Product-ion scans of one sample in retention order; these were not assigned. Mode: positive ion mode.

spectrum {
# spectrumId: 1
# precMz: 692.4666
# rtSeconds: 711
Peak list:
- 692.467 999
- 255.232 30
- 227.201 27
- 197.229 19
}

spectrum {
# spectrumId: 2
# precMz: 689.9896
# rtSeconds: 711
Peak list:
- 687.523 999
- 177.111 866
- 133.087 785
- 689.980 704
- 197.225 641
}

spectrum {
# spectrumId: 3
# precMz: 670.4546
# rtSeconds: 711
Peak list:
- 670.455 999
- 667.580 27
- 657.376 26
- 133.084 21
}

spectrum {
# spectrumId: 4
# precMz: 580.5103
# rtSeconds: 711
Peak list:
- 326.306 999
}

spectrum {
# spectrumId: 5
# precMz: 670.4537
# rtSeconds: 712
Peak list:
- 670.455 999
- 228.204 35
- 667.570 26
- 658.371 26
- 657.365 21
- 227.198 20
- 133.084 16
- 309.283 15
}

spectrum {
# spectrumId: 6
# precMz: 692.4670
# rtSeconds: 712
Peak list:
- 692.467 999
- 689.521 52
}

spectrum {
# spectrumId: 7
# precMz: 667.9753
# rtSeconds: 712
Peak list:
- 227.200 999
- 665.566 385
- 657.371 110
- 228.203 107
- 133.081 71
- 255.230 61
- 229.208 54
- 117.092 53
}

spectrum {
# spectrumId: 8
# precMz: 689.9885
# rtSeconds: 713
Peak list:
- 687.531 999
- 133.088 705
- 197.224 635
}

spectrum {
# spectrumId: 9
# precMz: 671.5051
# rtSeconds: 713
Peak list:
- 671.506 999
- 227.201 20
- 228.205 19
- 669.463 10
- 229.208 9
- 669.959 8
}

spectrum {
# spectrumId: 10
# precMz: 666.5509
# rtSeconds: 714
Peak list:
- 227.201 999
- 228.204 184
- 255.231 152
- 666.560 110
- 199.168 51
- 256.236 41
- 177.113 30
- 133.086 27
- 229.213 20
- 657.363 19
}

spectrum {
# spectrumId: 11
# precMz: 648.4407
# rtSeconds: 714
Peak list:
- 648.442 999
- 227.200 34
- 280.261 19
- 645.484 16
}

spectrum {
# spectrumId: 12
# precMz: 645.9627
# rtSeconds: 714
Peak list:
- 643.478 999
- 197.222 940
- 613.339 931
- 227.201 872
}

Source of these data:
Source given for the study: Homo sapiens
Mass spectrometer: maXis
Preparation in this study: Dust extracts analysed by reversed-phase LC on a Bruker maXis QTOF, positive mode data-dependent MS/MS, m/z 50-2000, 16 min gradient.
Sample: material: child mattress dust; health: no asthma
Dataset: Mattress Dust
